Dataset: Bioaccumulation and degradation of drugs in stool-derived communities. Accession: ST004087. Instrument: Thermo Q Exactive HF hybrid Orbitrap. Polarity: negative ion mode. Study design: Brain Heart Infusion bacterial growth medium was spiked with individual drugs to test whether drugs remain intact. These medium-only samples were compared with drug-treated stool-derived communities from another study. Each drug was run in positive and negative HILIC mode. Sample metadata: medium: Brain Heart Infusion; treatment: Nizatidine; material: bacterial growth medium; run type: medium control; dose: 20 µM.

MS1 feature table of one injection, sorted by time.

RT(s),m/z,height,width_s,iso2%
120,158.045,1.2e6,4,-
120,313.114,9.8e5,4,-
120,285.113,4.4e5,2,-
120,174.040,3.8e5,13,-
120,363.129,3.5e5,2,-
120,325.152,3.4e5,3,-
120,198.077,2.6e5,3,-
120,522.304,2.5e5,3,-
120,185.056,2.4e5,6,-
120,296.100,2.1e5,3,-
120,98.035,2.0e5,2,-
120,62.283,1.7e5,2,-
120,349.061,1.7e5,2,-
120,381.152,1.7e5,4,-
120,287.110,1.7e5,2,-
120,312.132,1.6e5,2,-
120,187.018,1.5e5,3,-
120,149.045,1.5e5,6,-
120,722.374,1.3e5,3,-
120,94.980,1.2e6,3,-
120,225.062,1.1e6,6,-
120,231.044,8.3e5,12,-
120,184.072,8.2e5,3,-
120,338.110,7.7e5,3,-
120,375.212,4.6e5,5,-
120,368.194,4.4e5,2,-
120,456.234,4.2e5,3,-
120,213.034,4.0e5,5,-
120,219.077,3.3e5,4,-
120,114.055,3.0e5,5,-
120,439.293,2.5e5,5,-
120,404.171,2.4e5,3,-
120,378.217,2.3e5,4,-
120,275.071,2.3e5,4,-
120,250.133,2.3e5,3,-
120,143.034,2.1e5,6,-
120,169.098,2.0e5,2,-
120,62.285,1.9e5,2,-
120,123.056,1.8e5,3,-
120,271.146,1.6e5,2,-
120,271.130,1.6e5,4,-
120,411.189,1.6e5,4,-
120,275.059,1.5e5,7,-
120,554.272,1.5e5,3,-
120,181.017,1.5e5,5,-
120,163.061,1.5e5,4,-
120,405.236,1.5e5,3,-
120,464.182,1.3e5,2,-
120,298.130,4.5e5,3,-
120,414.200,3.5e5,2,-
120,71.013,3.2e5,8,-
120,493.315,3.0e5,2,-
120,131.034,2.7e5,9,-
120,275.045,2.4e5,3,-
120,530.239,2.4e5,3,-
120,388.209,2.3e5,3,-
120,157.014,2.0e5,8,-
120,431.192,1.7e5,3,-
120,590.251,1.6e5,2,-
120,557.259,1.6e5,2,-
120,278.981,1.4e5,5,-
121,241.083,9.3e5,4,-
121,367.105,7.0e5,3,-
121,242.052,4.9e5,7,-
121,294.053,3.6e5,6,-
121,411.108,2.5e5,3,-
121,393.098,2.3e5,4,-
121,248.024,2.2e5,6,-
121,366.109,1.9e5,3,-
121,468.247,1.9e5,4,-
121,399.225,1.4e5,5,-
121,306.157,8.2e5,2,-
121,625.303,4.4e5,3,-
121,198.088,2.6e5,3,-
122,116.071,8.9e5,12,-
122,372.157,3.8e5,4,-
122,150.055,1.5e5,2,-
122,357.165,1.5e6,3,-
122,214.083,1.4e6,3,-
122,340.224,1.2e6,9,-
122,60.793,3.9e5,3,-
122,279.148,3.7e5,3,-
122,343.096,3.6e5,3,-
122,397.209,3.5e5,4,-
122,60.792,3.5e5,3,-
122,299.034,3.2e5,3,-
122,458.263,3.1e5,2,-
122,690.384,2.9e5,2,-
122,244.169,2.7e5,3,-
122,306.167,2.2e5,3,-
122,199.181,1.9e5,2,-
122,311.159,1.8e5,3,-
122,78.780,1.8e5,6,-
122,450.237,1.7e5,4,-
122,195.114,1.6e5,4,-
122,406.235,1.5e5,5,-
122,584.403,1.3e5,2,-
123,582.315,4.1e5,2,-
123,78.781,1.4e5,6,-
123,538.361,1.3e5,3,-
